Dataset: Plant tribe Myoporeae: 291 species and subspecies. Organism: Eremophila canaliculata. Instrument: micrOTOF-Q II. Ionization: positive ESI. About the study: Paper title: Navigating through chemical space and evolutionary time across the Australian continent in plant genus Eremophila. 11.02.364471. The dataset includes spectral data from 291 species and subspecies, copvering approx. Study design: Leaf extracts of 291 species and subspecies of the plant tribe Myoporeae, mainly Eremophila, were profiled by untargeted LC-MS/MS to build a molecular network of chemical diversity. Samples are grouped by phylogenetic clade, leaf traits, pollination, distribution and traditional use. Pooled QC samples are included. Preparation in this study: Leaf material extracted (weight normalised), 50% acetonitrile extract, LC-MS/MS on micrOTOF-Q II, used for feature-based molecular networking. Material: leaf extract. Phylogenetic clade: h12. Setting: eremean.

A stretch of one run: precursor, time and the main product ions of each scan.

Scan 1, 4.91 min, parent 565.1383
strong (>30%): 547.1359 530.1451 529.1331 511.1198 499.1321 481.1148 469.1121 457.1168 445.1181 428.1029 427.1012 409.0891 379.0815
medium (5-30%): 493.1059

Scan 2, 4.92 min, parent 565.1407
strong (>30%): 547.1437 529.1306 511.1202 499.1202 493.1080 481.1151 469.1163 445.1149 427.1015 409.0896
medium (5-30%): 530.1501 428.1033 397.0970 379.0828

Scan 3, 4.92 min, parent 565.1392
strong (>30%): 547.1427 529.1301 511.1233 499.1209 457.1103 445.1123 427.1006 409.0885 379.0788
medium (5-30%): 548.1505 481.1195 469.1095 410.0901 391.0834

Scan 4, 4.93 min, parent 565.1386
strong (>30%): 547.1487 529.1326 511.1203 499.1237 481.1115 445.1053 427.1018 409.0911
medium (5-30%): 530.1342 512.1296 493.1095 469.1157 428.1053 379.0848

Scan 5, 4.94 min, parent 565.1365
strong (>30%): 547.1396 529.1336 511.1168 499.1264 481.1085 457.1109 445.1072 427.1024 409.0920
medium (5-30%): 493.1098 469.1093 428.1055 397.0911 379.0849

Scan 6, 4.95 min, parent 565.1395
strong (>30%): 547.1439 529.1382 511.1219 499.1209 481.1164 469.1087 457.1095 445.1155 427.0985 409.0941 391.0782 379.0799
medium (5-30%): 548.1435 530.1391

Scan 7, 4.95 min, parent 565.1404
strong (>30%): 547.1451 529.1318 511.1209 499.1173 469.1052 457.1091 445.1080 427.1014 409.0910 397.0908 379.0782
medium (5-30%): 512.1237 481.1117 428.1053

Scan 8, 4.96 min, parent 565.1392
strong (>30%): 547.1436 529.1282 512.1236 511.1223 499.1206 481.1161 469.1099 457.1161 445.1116 427.1039 409.0932 397.0950 379.0808
medium (5-30%): 493.1235

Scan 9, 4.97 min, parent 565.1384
strong (>30%): 547.1427 529.1273 511.1189 481.1163 457.1140 445.1132 427.1008 409.0916 397.0891 379.0850
medium (5-30%): 512.1245 499.1193 493.1104 469.1073

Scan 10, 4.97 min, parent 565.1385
strong (>30%): 547.1421 529.1316 511.1225 499.1204 469.1115 457.1121 445.1157 427.1055 409.0908 379.0772
medium (5-30%): 530.1309 493.1099 481.1110 397.0934

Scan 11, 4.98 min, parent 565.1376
strong (>30%): 547.1410 529.1367 511.1219 499.1261 481.1160 469.1081 445.1165 427.0992 409.0919 397.0906 379.0812
medium (5-30%): 530.1353 493.1152 457.1096

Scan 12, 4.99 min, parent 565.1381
strong (>30%): 547.1407 529.1303 511.1216 499.1247 493.1073 481.1081 469.1096 457.1099 445.1118 428.0998 427.1018 409.0912 397.0907 379.0800

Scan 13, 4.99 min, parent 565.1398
strong (>30%): 547.1426 530.1396 529.1313 511.1242 499.1209 493.1133 481.1161 457.1138 445.1119 428.1034 427.1018 409.0911 397.0904 379.0825

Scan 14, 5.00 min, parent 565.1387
strong (>30%): 547.1484 529.1296 511.1205 499.1238 469.1117 457.1102 445.1139 428.1077 427.1020 409.0921 379.0789
medium (5-30%): 530.1314 481.1092 397.0914

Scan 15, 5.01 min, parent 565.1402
strong (>30%): 547.1429 529.1329 511.1240 499.1204 469.1114 457.1086 445.1102 427.1010 409.0923 397.0920 379.0825
medium (5-30%): 493.1105 481.1146 428.1057

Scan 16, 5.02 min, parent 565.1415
strong (>30%): 547.1415 529.1317 511.1234 499.1277 481.1105 469.1100 457.1157 445.1095 427.1021 409.0924 379.0834
medium (5-30%): 512.1268 428.1051 410.0953

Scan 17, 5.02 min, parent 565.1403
strong (>30%): 547.1418 529.1352 511.1221 499.1206 481.1113 457.1121 445.1106 427.1006 409.0922 379.0822
medium (5-30%): 530.1407 512.1323 469.1064 428.1030

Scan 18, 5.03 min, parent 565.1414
strong (>30%): 547.1403 529.1329 511.1224 499.1216 481.1138 445.1126 427.1015 409.0911 379.0782
medium (5-30%): 469.1167 457.1095 428.1053 410.0935 397.0906

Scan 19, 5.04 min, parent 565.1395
strong (>30%): 547.1426 529.1340 511.1245 499.1242 481.1119 457.1108 445.1130 427.1038 409.0912 379.0786
medium (5-30%): 512.1242 469.1117 428.1043 410.0948

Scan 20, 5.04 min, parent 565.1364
strong (>30%): 547.1428 529.1360 511.1233 499.1190 481.1134 445.1075 427.1006 409.0907 379.0825
medium (5-30%): 530.1364 493.1134 457.1125 428.1037 391.0787

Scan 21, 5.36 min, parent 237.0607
strong (>30%): 191.0700 173.0614 163.0760 145.0655 117.0702
medium (5-30%): 219.0593 201.0534 192.0996 165.0585 149.0567 147.0777 146.0599 115.0517 91.0536

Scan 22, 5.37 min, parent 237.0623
strong (>30%): 191.0721 173.0584 163.0760 145.0654 117.0687
medium (5-30%): 219.0659 201.0533 193.0490 192.0696 175.0865 165.0565 146.0679 135.0794 121.0634

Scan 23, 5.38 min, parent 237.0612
strong (>30%): 191.0705 173.0605 163.0736 145.0640
medium (5-30%): 219.0665 201.0534 193.0508 192.0740 174.0658 149.0626 147.0826 146.0724 121.0645 117.0701

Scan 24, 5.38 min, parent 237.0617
strong (>30%): 191.0703 163.0737 145.0638 117.0683
medium (5-30%): 219.0625 201.0543 193.0510 173.0567 165.0512 147.0780 146.0688 135.0791 129.0675 119.0868

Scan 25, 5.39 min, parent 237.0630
strong (>30%): 191.0693 173.0601 163.0761 145.0652 117.0704
medium (5-30%): 219.0698 201.0541 193.0470 192.0723 165.0522 147.0805 146.0688 137.0602 121.0627

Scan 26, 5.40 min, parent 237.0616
strong (>30%): 191.0705 163.0747 145.0648
medium (5-30%): 219.0644 201.0910 201.0539 193.0495 192.0757 173.0601 149.0611 147.0791 121.0650 119.0810 117.0700

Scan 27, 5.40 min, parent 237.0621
strong (>30%): 191.0701 163.0739 145.0648
medium (5-30%): 219.0698 201.0544 193.0502 192.0719 175.0747 173.0592 165.0548 121.0642 119.0841 117.0688 115.0542

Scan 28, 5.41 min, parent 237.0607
strong (>30%): 191.0707 173.0585 163.0744 145.0649 117.0687
medium (5-30%): 219.0631 201.0543 192.0760 165.0535 147.0821 146.0697 137.0571 121.0710 119.0831

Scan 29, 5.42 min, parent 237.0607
strong (>30%): 191.0693 163.0751 145.0649 117.0689
medium (5-30%): 219.0687 201.0538 193.0476 192.0728 173.0590 165.0574 149.0572 147.0806 146.0694 121.0646

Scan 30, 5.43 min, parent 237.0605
strong (>30%): 191.0709 163.0746 145.0650
medium (5-30%): 201.0523 193.0505 192.0744 174.0650 173.0619 165.0546 164.0804 149.0628 147.0804 146.0673 117.0724

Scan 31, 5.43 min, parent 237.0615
strong (>30%): 191.0710 173.0612 163.0748 145.0645
medium (5-30%): 219.0673 201.0536 193.0539 192.0705 165.0564 147.0778 146.0689 121.0645 117.0695 115.0542

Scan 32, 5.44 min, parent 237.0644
strong (>30%): 191.0706 163.0757 145.0644
medium (5-30%): 219.0635 201.0562 193.0513 192.0744 173.0597 165.0537 149.0601 146.0665 135.0818 121.0658 117.0700

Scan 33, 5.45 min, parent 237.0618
strong (>30%): 191.0702 163.0738 145.0651
medium (5-30%): 201.0560 193.0492 192.0749 173.0611 165.0585 149.0617 147.0809 146.0668 137.0608 121.0657 117.0704

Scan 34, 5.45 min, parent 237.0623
strong (>30%): 191.0704 173.0605 163.0751 145.0654
medium (5-30%): 219.0661 201.0539 193.0518 192.0756 165.0559 149.0618 146.0679 121.0671 117.0722 115.0533

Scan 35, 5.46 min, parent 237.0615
strong (>30%): 191.0704 173.0596 163.0749 145.0648 117.0707
medium (5-30%): 219.0653 201.0545 192.0737 147.0800 146.0672 137.0582 121.0652 119.0863 91.0545

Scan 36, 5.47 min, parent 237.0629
strong (>30%): 191.0707 163.0752 145.0645
medium (5-30%): 201.0511 193.0512 192.0777 173.0603 149.0587 147.0781 146.0677 137.0616 121.0638 119.0861 117.0722

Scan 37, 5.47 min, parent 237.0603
strong (>30%): 191.0714 163.0746 145.0661 117.0689
medium (5-30%): 219.0619 201.0567 193.0497 192.0735 173.0614 165.0515 149.0578 147.0819 146.0684 91.0527

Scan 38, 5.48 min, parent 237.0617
strong (>30%): 191.0695 163.0746 145.0645
medium (5-30%): 219.0634 201.0552 193.0485 192.0741 173.0615 165.0539 149.0608 147.0836 146.0681 135.0805 117.0695

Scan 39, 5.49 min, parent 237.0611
strong (>30%): 191.0713 173.0609 163.0745 145.0651 117.0706
medium (5-30%): 219.0652 201.0570 193.0504 192.0742 149.0603 146.0701 137.0620 121.0642 91.0547

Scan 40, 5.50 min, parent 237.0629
strong (>30%): 191.0705 145.0645 117.0688
medium (5-30%): 219.0619 201.0541 193.0526 192.0752 175.0730 173.0588 165.0534 163.0748 149.0613 147.0827 121.0639

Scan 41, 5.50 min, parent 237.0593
strong (>30%): 191.0721 173.0592 163.0757 145.0651
medium (5-30%): 219.0634 201.0545 193.0532 192.0752 165.0571 147.0794 146.0678 137.0570 121.0650 117.0709

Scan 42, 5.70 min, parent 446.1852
strong (>30%): 143.1079 117.0694
medium (5-30%): 287.0486 269.1799 251.1596 233.1509 215.1436 125.0998 118.0704 115.0808 115.0399 107.0893 97.0266 85.0253

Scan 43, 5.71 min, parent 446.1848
strong (>30%): 143.1041 117.0708
medium (5-30%): 299.1983 287.0570 269.1702 251.1613 233.1556 144.1058 125.0975 118.0718 115.0561 87.0515 85.0285 73.0270

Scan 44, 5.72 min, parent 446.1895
strong (>30%): 143.1061 117.0696
medium (5-30%): 287.0632 269.1766 251.1654 233.1633 215.1456 201.0933 147.0783 133.0485 125.0917 119.0824 118.0735 115.0527

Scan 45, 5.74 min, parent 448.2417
strong (>30%): 143.1062
medium (5-30%): 287.0539 269.1758 251.1630 233.1530 215.1425 147.0763 144.1096 125.0930 118.0721 117.0690
weak (<5%): 288.0568 148.0745 107.0870

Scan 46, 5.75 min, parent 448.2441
strong (>30%): 143.1062
medium (5-30%): 287.0563 269.2172 269.1749 252.1635 251.1631 233.1538 215.1417 144.1124 125.1019 117.0719 71.0467
weak (<5%): 162.0775 147.0777

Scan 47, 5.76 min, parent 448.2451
strong (>30%): 143.1064
medium (5-30%): 287.0609 270.1754 269.1752 251.1632 235.1605 233.1518 215.1438 147.0818 144.1118 125.0955 118.0736 117.0693 107.0853

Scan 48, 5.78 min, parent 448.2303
strong (>30%): 143.1065 117.0691
medium (5-30%): 287.0556 270.1732 269.1794 252.1674 251.1676 233.1548 215.1440 147.0801 144.1163 125.0976 118.0738 71.0511

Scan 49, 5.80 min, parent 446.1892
strong (>30%): 143.1059 117.0691
medium (5-30%): 287.0531 269.1746 251.1766 233.1526 150.0796 125.0942 118.0781 115.0387 91.0572
weak (<5%): 167.0798 159.0827 87.0504

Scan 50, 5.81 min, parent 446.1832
strong (>30%): 143.1070 117.0698
medium (5-30%): 403.1441 287.0631 269.1715 251.1730 215.1451 144.1043 133.0456 125.0933 115.0579 91.0490 73.0277 69.0407

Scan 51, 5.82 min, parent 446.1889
strong (>30%): 117.0699
medium (5-30%): 287.0560 251.1643 143.1034 118.0748 91.0501 73.0258
weak (<5%): 287.1156 215.1565 150.0803 133.0480 115.0388 85.0291 69.0327

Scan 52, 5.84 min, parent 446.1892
strong (>30%): 117.0691
medium (5-30%): 287.0631 143.1122 133.0463 118.0712 115.0505 73.0289
weak (<5%): 197.1082 125.1143 116.0510 97.0561 91.0532 87.0474 85.0265

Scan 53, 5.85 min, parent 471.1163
strong (>30%): 163.0371 85.0300
medium (5-30%): 325.0889 164.0390 147.0641 129.0547 71.0492
weak (<5%): 205.0408 197.1110 181.0495 99.0420 75.0408 69.0377

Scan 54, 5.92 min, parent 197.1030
strong (>30%): 133.1008 107.0857 105.0708 93.0697 91.0555
medium (5-30%): 179.1029 161.0991 137.0950 135.1174 119.0881 109.0998 108.0843 81.0695 79.0543

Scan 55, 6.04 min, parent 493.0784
strong (>30%): 317.0649
medium (5-30%): 333.0637 332.0910 318.0711 317.2455 305.0587
weak (<5%): 319.0636 163.0345

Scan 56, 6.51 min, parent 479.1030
strong (>30%): 317.0652
medium (5-30%): 318.0670 85.0268
weak (<5%): 175.0975 163.0390 145.0525 127.0384 91.0380 69.0349 61.0539

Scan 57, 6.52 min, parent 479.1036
strong (>30%): 317.0650
medium (5-30%): 318.0701 145.0487 85.0274
weak (<5%): 319.0759 133.0382 127.0410 99.0401 97.0284 91.0387

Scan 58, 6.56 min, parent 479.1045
strong (>30%): 317.0659
medium (5-30%): 318.0700 97.0281 85.0281
weak (<5%): 319.0750 145.0499 127.0397 109.0278 87.0446 69.0318

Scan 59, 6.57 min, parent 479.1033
strong (>30%): 317.0654
medium (5-30%): 318.0668 85.0283
weak (<5%): 319.0642 145.0505 127.0395 99.0442 97.0281 69.0317

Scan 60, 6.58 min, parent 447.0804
strong (>30%): 271.0621
medium (5-30%): 287.0583 272.1162 272.0657
weak (<5%): 273.0448

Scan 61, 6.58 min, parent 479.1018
strong (>30%): 317.0648
medium (5-30%): 318.0710 145.0493 85.0275
weak (<5%): 319.0773 97.0289

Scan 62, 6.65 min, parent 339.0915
strong (>30%): 177.0554 145.0297
medium (5-30%): 277.1411 270.1012 259.1389 249.1194 241.1240 239.0759 231.1032 189.0844 178.0581 137.0594 122.0390 99.0512

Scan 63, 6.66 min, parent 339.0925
strong (>30%): 177.0546 145.0274
medium (5-30%): 231.1343 231.1092 195.0626 192.0824 187.0717 185.0991 178.0601 159.0901 137.0581 129.0688 121.0886 97.0291

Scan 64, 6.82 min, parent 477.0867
strong (>30%): 301.0691
medium (5-30%): 317.0646 302.0739
weak (<5%): 462.6859 318.0655 303.0749 258.0354 151.0888

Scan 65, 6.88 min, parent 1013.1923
strong (>30%): 508.1203 507.1120
medium (5-30%): 509.1146 508.2082
weak (<5%): 507.9202

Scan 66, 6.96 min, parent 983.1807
strong (>30%): 507.1131 477.0994
medium (5-30%): 878.8863 509.1322 508.1266 478.1022 375.9219
weak (<5%): 510.1354 479.1194

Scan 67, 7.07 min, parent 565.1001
strong (>30%): 317.0622
medium (5-30%): 443.5010 318.0681 159.0810 159.0291 145.0507 127.0392 85.0259
weak (<5%): 407.0658 319.0753

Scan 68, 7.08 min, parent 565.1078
strong (>30%): 317.0668
medium (5-30%): 318.0682 127.0390 85.0272
weak (<5%): 565.1113 442.1338 319.0606 245.7236 231.0499 147.0262 145.0569 97.0271 73.0272

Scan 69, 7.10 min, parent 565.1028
strong (>30%): 317.0673
medium (5-30%): 318.0786 231.0488 127.0378 109.0325 105.0226
weak (<5%): 419.8491 319.0907 159.0313 97.0285 85.0322 81.0330 73.0319 69.0317

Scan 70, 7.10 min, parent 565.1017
strong (>30%): 317.0672
medium (5-30%): 318.0668 159.0314 145.0503 127.0403 85.0273
weak (<5%): 379.1313 319.0703 231.0483 177.0565 109.0313 99.0370 87.0083 69.0321

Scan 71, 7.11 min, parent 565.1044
strong (>30%): 317.0663
medium (5-30%): 318.0693 231.0438 159.0291 145.0493 127.0391 109.0257 85.0290
weak (<5%): 563.2081 231.0896 99.0437 87.0072 69.0400

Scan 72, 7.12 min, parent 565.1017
strong (>30%): 317.0649
medium (5-30%): 319.0720 318.0653 159.0364 145.0481 127.0380 105.0166 85.0260
weak (<5%): 442.5184 177.0543 147.0344 109.0278 87.0069 85.0477

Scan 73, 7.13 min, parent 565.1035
strong (>30%): 317.0655
medium (5-30%): 318.0664 231.0503 159.0330 145.0516 127.0388 109.0299
weak (<5%): 204.1023 151.0432 146.0544 105.0196 87.0092 85.0312 69.0366

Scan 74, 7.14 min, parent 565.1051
strong (>30%): 317.0652
medium (5-30%): 318.0754 145.0463 127.0383 109.0270 85.0291
weak (<5%): 319.1011 195.0635 159.0265 147.0427 105.0220 97.0258 73.0282

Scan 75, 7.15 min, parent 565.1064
strong (>30%): 317.0656
medium (5-30%): 318.0716 231.0461 159.0289 145.0499 127.0376 105.0194 85.0305
weak (<5%): 316.9626 127.0930 109.0342 97.0244 87.0084 81.0351

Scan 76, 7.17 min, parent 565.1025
strong (>30%): 317.0656
medium (5-30%): 318.0723 231.0518 159.0307 127.0400 109.0264
weak (<5%): 319.0807 160.0325 145.0499 123.0324 105.0147 87.0176 85.0347 81.0311

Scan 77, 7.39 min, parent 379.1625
strong (>30%): 177.0544 149.0589
medium (5-30%): 259.1311 237.0590 229.0857 213.0932 195.0692 178.0572 167.1054 167.0677 165.0977 150.0679 121.0630 105.0711

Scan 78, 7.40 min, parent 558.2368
strong (>30%): 343.1505 195.0621 177.0544
medium (5-30%): 362.1682 361.2781 361.1651 344.1663 178.0603 167.1082 167.0650 149.0956 149.0573 121.0710
weak (<5%): 168.1109

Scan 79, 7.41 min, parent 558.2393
strong (>30%): 177.0547
medium (5-30%): 361.2220 361.1620 344.1590 343.2391 343.1561 195.0635 178.0569 167.1035 149.0944 149.0558
weak (<5%): 179.1249 179.0695 121.0651

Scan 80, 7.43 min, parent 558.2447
strong (>30%): 343.1533 195.0700 177.0545
medium (5-30%): 361.1575 344.1355 196.0914 196.0573 179.0606 178.0577 168.1151 167.1051 167.0670 149.0544 121.0693

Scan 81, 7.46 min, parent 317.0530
strong (>30%): 302.0431
medium (5-30%): 303.0411 229.1674 197.0906

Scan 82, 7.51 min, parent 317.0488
strong (>30%): 302.0368
medium (5-30%): 303.0489 287.0463 285.0410

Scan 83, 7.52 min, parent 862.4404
strong (>30%): 440.2469 295.1003
medium (5-30%): 441.2569 440.4991 423.2162 292.2366 291.1724 273.1742 259.0815 163.0591 111.1156
weak (<5%): 371.2139 296.1064 69.0709

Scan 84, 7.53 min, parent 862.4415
strong (>30%): 440.2492
medium (5-30%): 441.2489 314.1138 296.0972 295.1036 273.1631 259.0925 181.0676 163.0594 111.1161
weak (<5%): 442.2420 291.1756 145.0460 69.0666

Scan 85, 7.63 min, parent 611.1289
strong (>30%): 147.0444
medium (5-30%): 309.0942 304.0799 303.0458 291.0872 165.0549 163.0365 149.0550 148.0463 119.0479

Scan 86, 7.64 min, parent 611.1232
strong (>30%): 147.0443
medium (5-30%): 309.0934 303.0447 148.0498
weak (<5%): 395.1400 303.1186 163.0642 149.0507 69.0287

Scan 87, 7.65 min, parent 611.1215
strong (>30%): 303.0550 147.0442
medium (5-30%): 309.0976 291.0861 165.0539 163.0461 148.0507
weak (<5%): 166.0583 119.0503

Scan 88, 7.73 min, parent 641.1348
strong (>30%): 177.0556
medium (5-30%): 339.1103 321.1039 303.0473 178.0591
weak (<5%): 321.2301 163.0329 145.0243

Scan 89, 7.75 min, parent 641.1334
strong (>30%): 177.0547
medium (5-30%): 339.1066 321.0955 304.0569 303.0500 178.0570
weak (<5%): 322.0918 303.0978 195.0747 145.0239 89.0388

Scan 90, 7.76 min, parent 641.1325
strong (>30%): 177.0545
medium (5-30%): 339.1079 321.1007 303.0520 178.0587
weak (<5%): 340.1165 322.0996 304.0567 195.0679 145.0245 99.0481

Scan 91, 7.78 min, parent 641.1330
strong (>30%): 177.0549
medium (5-30%): 339.1113 321.0972 303.0495 178.0582
weak (<5%): 340.1143 304.0582 145.0276
